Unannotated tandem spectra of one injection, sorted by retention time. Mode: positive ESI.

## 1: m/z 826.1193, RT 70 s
188.0710  25 / 205.0977  9 / 622.0296  100 / 623.0306  17

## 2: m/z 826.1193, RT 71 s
188.0705  39 / 205.0972  12 / 622.0267  100 / 623.0271  13 / 624.0325  4

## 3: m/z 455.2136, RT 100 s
116.0724  10 / 122.0577  6 / 180.0100  17 / 195.0766  66 / 196.0788  9 / 209.0390  6 / 223.0714  100 / 224.0740  16 / 294.1457  10 / 322.1383  6

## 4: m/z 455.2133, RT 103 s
116.0698  21 / 122.0563  4 / 166.0500  7 / 180.0103  6 / 195.0762  87 / 196.0781  5 / 213.0868  6 / 223.0721  100 / 224.0755  24 / 322.1377  4

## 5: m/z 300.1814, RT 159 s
85.0298  23 / 97.0643  14 / 106.0655  57 / 110.0697  14 / 183.0919  100 / 211.0870  64 / 232.1169  14 / 267.0753  10 / 285.0864  11 / 300.1781  15

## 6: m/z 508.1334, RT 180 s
106.0656  13 / 173.1293  9 / 215.0311  52 / 216.0346  7 / 243.0256  47 / 244.0271  9 / 257.0616  8 / 318.0576  100 / 319.0591  13 / 320.0556  12

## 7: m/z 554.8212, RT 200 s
86.0967  44 / 185.1653  100 / 187.1077  30 / 213.0878  17 / 213.1595  54 / 215.1395  21 / 239.1496  18 / 243.1342  18 / 327.6825  18 / 442.2784  85

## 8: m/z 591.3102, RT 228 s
116.0698  5 / 168.0995  4 / 229.1556  9 / 261.1559  4 / 362.2087  4 / 448.2917  4 / 466.2992  19 / 467.2904  7 / 503.1593  4 / 591.3080  100

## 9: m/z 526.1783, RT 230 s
369.1751  7 / 387.1859  11 / 405.1986  8 / 423.2060  8 / 485.1514  68 / 486.1549  17 / 503.1622  100 / 504.1663  28 / 505.1658  10 / 521.1733  5

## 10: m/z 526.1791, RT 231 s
129.1033  13 / 215.1378  14 / 369.1761  13 / 387.1790  13 / 405.2012  13 / 485.1494  90 / 486.1549  16 / 503.1618  100 / 504.1636  32 / 521.1708  13

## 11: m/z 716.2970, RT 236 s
534.2329  8 / 535.2498  5 / 536.2485  6 / 550.2178  5 / 551.2169  9 / 554.2453  11 / 572.2582  15 / 713.2726  26 / 714.2742  17 / 716.2970  100

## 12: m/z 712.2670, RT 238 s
409.2364  4 / 534.2484  9 / 535.2534  3 / 550.2142  55 / 551.2170  14 / 552.2186  6 / 568.2247  8 / 712.2673  100

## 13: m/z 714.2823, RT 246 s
299.1347  2 / 534.2212  2 / 536.2631  3 / 552.2320  14 / 553.2301  3 / 570.2390  19 / 571.2452  5 / 572.2458  2 / 698.3142  2 / 714.2830  100

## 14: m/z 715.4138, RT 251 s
411.2509  14 / 518.2534  13 / 522.2301  24 / 536.2669  64 / 537.2648  16 / 552.2333  62 / 553.2391  22 / 573.3014  18 / 698.3165  100 / 699.3221  37

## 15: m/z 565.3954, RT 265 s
148.0051  9 / 175.1186  5 / 201.0659  5 / 333.9913  11 / 335.9886  3 / 408.1821  5 / 494.3487  3 / 510.2035  4 / 563.3621  3 / 565.3959  100

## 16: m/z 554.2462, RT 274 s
126.0225  3 / 148.0023  5 / 518.2311  4 / 520.2723  3 / 534.2964  3 / 536.2380  19 / 537.2379  3 / 538.2475  3 / 551.3626  6 / 554.2457  100

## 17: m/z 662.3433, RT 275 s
126.0222  9 / 208.0641  6 / 337.2531  18 / 338.2569  5 / 462.2676  100 / 463.2710  28 / 464.2694  8 / 480.2780  20 / 481.2815  6

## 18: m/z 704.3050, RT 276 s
524.2428  23 / 525.2477  7 / 542.2563  13 / 543.2576  7 / 552.2057  8 / 698.2891  31 / 699.2930  11 / 701.2929  19 / 702.2852  16 / 704.3049  100

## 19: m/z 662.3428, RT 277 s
126.0223  8 / 208.0636  7 / 337.2539  21 / 338.2580  5 / 462.2673  100 / 463.2715  27 / 464.2691  7 / 480.2783  21 / 481.2801  6

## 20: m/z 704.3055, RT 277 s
299.1454  5 / 522.2443  6 / 524.2453  23 / 525.2473  5 / 542.2631  8 / 644.0161  5 / 698.2833  8 / 701.2982  15 / 702.2830  14 / 704.3045  100

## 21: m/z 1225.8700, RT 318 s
355.2636  60 / 356.2673  15 / 373.2743  100 / 374.2778  25 / 391.2848  7 / 799.5729  6 / 817.5822  22 / 818.5855  12

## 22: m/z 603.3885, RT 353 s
141.0215  5 / 151.0803  6 / 163.0759  5 / 165.0913  78 / 166.0937  13 / 205.1259  7 / 341.1236  5 / 371.2937  5 / 427.3571  14 / 601.3724  100

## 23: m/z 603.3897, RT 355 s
151.0748  25 / 165.0911  100 / 166.0937  14 / 175.0739  8 / 191.1084  7 / 205.1254  6 / 219.1365  7 / 427.3574  43 / 428.3615  18 / 601.3717  11

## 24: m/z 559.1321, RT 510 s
559.1320  100 / 559.4172  4

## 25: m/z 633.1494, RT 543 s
123.0444  2 / 223.0635  3 / 225.0643  4 / 237.1069  2 / 297.0795  3 / 355.0725  4 / 356.0790  3 / 357.0728  5 / 373.1102  2 / 633.1484  100

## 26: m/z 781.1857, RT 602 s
281.0518  2 / 299.0580  3 / 300.0630  3 / 301.0591  2 / 355.0667  5 / 356.0732  4 / 357.0707  7 / 361.0219  2 / 373.1002  3 / 781.1869  100

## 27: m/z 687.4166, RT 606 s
97.0649  6 / 123.0413  6 / 175.0360  5 / 209.0793  8 / 223.0952  5 / 311.1473  5 / 325.1604  6 / 685.3608  7 / 685.4377  59 / 687.4166  100

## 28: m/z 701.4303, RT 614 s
123.0420  6 / 132.9875  5 / 158.9659  5 / 197.0799  7 / 209.0759  10 / 211.0943  7 / 265.1065  5 / 698.4369  5 / 698.4899  10 / 701.4332  100

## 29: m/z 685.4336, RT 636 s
137.0543  8 / 197.0759  7 / 237.1084  8 / 253.1032  7 / 281.1033  6 / 309.1650  7 / 311.1433  6 / 341.1576  6 / 683.3170  7 / 685.4345  100

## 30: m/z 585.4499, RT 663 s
107.9681  5 / 158.9660  6 / 165.0544  5 / 195.1013  5 / 209.0769  8 / 529.3837  6 / 582.3733  16 / 583.2668  5 / 583.3029  6 / 585.4476  100

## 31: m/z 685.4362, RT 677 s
685.2736  1 / 685.4362  100

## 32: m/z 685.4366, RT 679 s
685.4361  100

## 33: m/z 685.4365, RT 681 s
685.4362  100

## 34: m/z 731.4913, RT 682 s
69.0460  7 / 123.0414  6 / 158.9651  8 / 216.9244  6 / 226.9524  7 / 686.4400  27 / 687.4437  100 / 688.4479  21

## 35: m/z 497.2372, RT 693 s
90.9762  49 / 123.0434  11 / 158.9649  100 / 181.0853  9 / 209.0780  9 / 223.0929  10 / 226.9523  42 / 237.1087  9 / 294.9369  10 / 494.3112  12

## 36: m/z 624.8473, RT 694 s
158.9639  9 / 216.9232  9 / 226.9523  11 / 477.9894  5 / 540.0062  13 / 622.0300  100 / 623.0319  20

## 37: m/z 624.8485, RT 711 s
158.9656  12 / 193.0841  4 / 216.9239  11 / 218.9206  4 / 226.9511  12 / 540.0051  14 / 622.0286  100 / 623.0305  17

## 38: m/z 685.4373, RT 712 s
90.9778  3 / 132.9874  3 / 158.9637  5 / 216.9227  3 / 218.9180  3 / 226.9523  7 / 251.1253  4 / 294.9407  3 / 343.2210  3 / 685.4365  100

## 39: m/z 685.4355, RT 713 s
90.9767  3 / 158.9635  5 / 162.9981  3 / 175.0300  3 / 216.9204  6 / 218.9186  4 / 226.9492  10 / 683.3331  4 / 683.6248  4 / 685.4357  100

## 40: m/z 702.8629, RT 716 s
90.9743  7 / 158.9641  34 / 216.9222  6 / 226.9513  100 / 252.1265  5 / 275.0779  5 / 294.9362  16 / 362.9237  14 / 430.9143  6 / 700.3723  6

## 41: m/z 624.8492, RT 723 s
158.9639  9 / 216.9225  8 / 226.9502  9 / 477.9895  8 / 540.0074  11 / 558.0215  6 / 622.0298  100 / 623.0311  16

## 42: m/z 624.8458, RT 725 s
158.9644  8 / 216.9225  9 / 226.9513  9 / 477.9922  4 / 540.0096  11 / 622.0284  100 / 623.0349  17

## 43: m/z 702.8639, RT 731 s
90.9768  8 / 158.9644  21 / 226.9518  100 / 362.9263  16 / 430.9134  5

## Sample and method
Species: Acinonyx jubatus
Acquired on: maXis
Material: feces
Method: C18 positive ESI maXis
Health: healthy
Time: DAY 46
Data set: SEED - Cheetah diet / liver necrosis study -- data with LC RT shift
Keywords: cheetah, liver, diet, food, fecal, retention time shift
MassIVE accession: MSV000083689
